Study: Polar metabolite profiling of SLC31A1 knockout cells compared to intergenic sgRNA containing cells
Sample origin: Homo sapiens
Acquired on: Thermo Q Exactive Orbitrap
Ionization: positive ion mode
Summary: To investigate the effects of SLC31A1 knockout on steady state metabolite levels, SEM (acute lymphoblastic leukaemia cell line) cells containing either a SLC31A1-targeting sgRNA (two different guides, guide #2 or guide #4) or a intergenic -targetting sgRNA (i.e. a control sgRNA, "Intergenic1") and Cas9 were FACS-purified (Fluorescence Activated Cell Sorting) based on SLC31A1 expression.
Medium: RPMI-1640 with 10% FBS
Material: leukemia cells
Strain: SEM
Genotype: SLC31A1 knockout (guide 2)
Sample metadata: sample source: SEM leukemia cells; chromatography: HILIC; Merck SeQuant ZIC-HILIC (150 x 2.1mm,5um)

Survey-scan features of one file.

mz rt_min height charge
231.061 7.94 1.1e5 -
274.103 7.96 6.4e5 1
144.102 7.96 5.4e5 -
134.081 7.96 1.6e5 -
252.108 7.96 1.3e5 -
228.048 7.96 1.1e5 -
183.076 7.98 7.7e5 1
242.063 7.98 3.7e5 -
164.067 7.98 2.8e5 -
261.058 7.98 2.1e5 -
165.066 7.98 1.8e5 -
251.988 7.98 1.8e5 -
212.175 7.98 1.6e5 -
224.128 7.98 1.4e5 -
250.051 7.99 1.0e6 -
261.121 7.99 4.1e5 -
138.076 7.99 1.4e5 -
256.081 7.99 1.4e5 -
119.081 7.99 1.2e5 -
296.072 7.99 1.2e5 -
254.065 7.99 1.2e5 -
264.071 7.99 9.8e4 -
277.089 8.01 1.1e6 1
229.082 8.01 3.2e5 -
950.930 8.01 1.3e5 -
236.014 8.03 9.0e5 -
156.102 8.03 2.1e5 -
203.053 8.03 1.7e5 -
293.063 8.03 1.3e5 -
246.097 8.03 1.3e5 -
174.040 8.03 1.2e5 -
252.048 8.03 1.2e5 -
168.011 8.03 1.0e5 -
287.075 8.03 9.9e4 -
215.052 8.05 9.5e5 1
205.082 8.05 1.5e5 -
112.076 8.05 1.3e5 -
212.010 8.05 1.2e5 -
449.038 8.05 1.1e5 -
157.050 8.05 1.1e5 -
188.053 8.07 6.8e5 -
273.108 8.07 2.5e5 -
135.076 8.07 2.3e5 -
277.040 8.07 1.6e5 -
274.187 8.07 1.2e5 -
193.095 8.07 1.1e5 -
146.165 8.09 1.1e6 -
123.040 8.09 3.8e5 -
810.131 8.09 3.4e5 1
136.062 8.09 2.5e5 -
147.022 8.09 2.1e5 -
288.107 8.09 2.1e5 -
270.097 8.09 1.4e5 -
391.086 8.09 1.3e5 -
270.044 8.09 1.1e5 -
202.082 8.09 9.9e4 -
275.073 8.11 2.8e5 -
315.069 8.11 2.1e5 -
198.089 8.11 1.5e5 -
297.058 8.11 1.1e5 -
168.077 8.13 4.4e5 -
213.123 8.13 3.6e5 -
596.216 8.13 1.0e5 -
207.097 8.13 1.0e5 -
177.087 8.13 1.0e5 -
156.029 8.15 5.5e5 -
148.097 8.15 3.3e5 -
130.086 8.15 2.1e5 -
301.053 8.15 1.3e5 -
950.821 8.17 2.3e5 -
164.092 8.17 1.5e5 -
257.065 8.17 1.2e5 -
151.029 8.21 5.0e5 -
244.129 8.21 5.0e5 -
272.076 8.21 3.3e5 -
266.087 8.21 2.9e5 -
171.064 8.21 2.0e5 -
382.069 8.21 1.4e5 -
281.043 8.21 1.1e5 -
263.066 8.21 1.1e5 -
188.035 8.21 1.1e5 -
154.044 8.23 9.3e5 -
158.092 8.23 6.5e5 -
209.003 8.23 3.7e5 -
174.063 8.23 2.1e5 -
306.014 8.23 1.5e5 -
351.027 8.23 1.4e5 -
167.052 8.23 1.3e5 -
307.039 8.23 1.3e5 -
74.024 8.23 1.3e5 -
244.118 8.23 1.1e5 -
368.971 8.23 1.0e5 -
77.027 8.23 1.0e5 -
141.066 8.25 4.9e5 -
204.063 8.25 2.2e5 -
185.064 8.25 1.4e5 -
203.079 8.25 1.0e5 -
139.050 8.27 1.0e6 -
123.055 8.27 5.7e5 -
149.034 8.27 4.1e5 -
